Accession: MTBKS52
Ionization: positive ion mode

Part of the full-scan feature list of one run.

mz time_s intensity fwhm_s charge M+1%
362.939 974 3.3e1 5 - -
468.447 974 2.6e1 4 - -
577.542 975 8.2e1 5 - -
671.595 975 3.4e1 3 - -
542.554 976 6.6e1 6 - -
704.692 976 6.4e1 4 - -
146.980 976 5.9e1 7 - -
563.532 976 8.3e1 14 - -
589.542 976 7.8e1 7 - -
556.554 977 6.2e1 4 - -
102.083 977 2.7e1 4 - -
528.532 978 5.3e1 3 - -
496.458 978 5.8e1 4 - -
716.689 978 5.0e1 6 - -
186.979 978 3.8e1 4 - -
728.705 978 3.6e1 6 - -
684.636 979 7.1e1 4 - -
535.506 979 5.7e1 3 - -
670.614 979 5.5e1 3 - -
223.984 980 2.6e1 4 - -
681.702 980 4.3e1 5 - -
143.962 980 3.9e1 3 - -
110.021 980 3.0e1 9 - -
515.373 980 1.9e1 4 - -
441.331 981 3.4e1 5 - -
566.858 981 3.2e1 5 - -
612.618 982 7.4e1 10 - -
621.604 982 8.7e1 4 - -
642.596 982 8.2e1 3 - -
570.576 982 5.4e1 3 - -
688.666 983 7.7e1 4 - -
430.906 983 5.5e1 4 - -
102.082 983 3.7e1 3 - -
158.965 983 7.1e1 7 - -
674.654 984 8.6e1 4 - -
666.666 984 7.7e1 5 - -
704.686 984 7.2e1 7 - -
612.501 984 2.8e1 3 - -
140.992 984 2.2e1 4 - -
518.444 984 4.6e1 4 - -
661.619 985 5.5e1 4 - -
443.326 985 4.1e1 4 - -
589.538 985 7.4e1 4 - -
565.529 986 8.8e1 7 - -
500.548 986 2.3e1 4 - -
505.441 986 2.1e1 4 - -
503.409 986 1.9e1 5 - -
793.553 986 6.4e1 5 - -
651.628 986 5.2e1 4 - -
572.470 986 3.9e1 6 - -
667.746 986 3.5e1 3 - -
560.520 987 8.5e1 3 - -
511.494 987 3.5e1 3 - -
454.428 987 2.0e1 7 - -
512.516 988 9.0e1 6 - -
624.245 988 2.3e1 4 - -
149.934 988 2.2e1 5 - -
649.632 988 8.2e1 5 - -
704.626 988 3.9e1 3 - -
566.877 989 5.9e1 8 - -
734.680 989 2.8e1 5 - -
102.095 989 2.7e1 5 - -
483.445 989 2.5e1 4 - -
623.623 989 7.6e1 3 - -
570.574 989 7.3e1 4 - -
700.661 990 5.8e1 4 - -
469.924 990 4.4e1 3 - -
673.635 990 4.7e1 4 - -
708.692 990 4.7e1 6 - -
129.985 990 3.2e1 5 - -
709.679 990 3.0e1 4 - -
136.021 990 2.4e1 10 - -
572.506 992 6.8e1 6 - -
553.558 992 6.7e1 4 - -
599.502 992 3.4e1 7 - -
692.693 992 7.7e1 4 - -
546.493 992 7.0e1 5 - -
399.297 992 4.1e1 3 - -
575.524 993 6.7e1 5 - -
637.639 993 6.1e1 4 - -
628.580 993 8.1e1 4 - -
525.511 994 5.5e1 4 - -
661.626 994 5.4e1 4 - -
870.792 994 2.6e1 4 - -
551.519 994 6.1e1 7 - -
672.628 995 9.0e1 5 - -
586.524 995 6.1e1 5 - -
657.601 995 5.5e1 3 - -
498.887 995 5.4e1 5 - -
684.614 995 3.9e1 4 - -
526.514 995 9.0e1 4 - -
679.685 995 4.2e1 4 - -
600.551 996 7.4e1 4 - -
673.612 996 4.9e1 5 - -
129.992 996 4.2e1 3 - -
605.565 996 9.0e1 4 - -
520.480 996 7.2e1 4 - -
601.544 996 5.5e1 5 - -
809.848 996 2.1e1 6 - -
684.648 997 5.4e1 5 - -
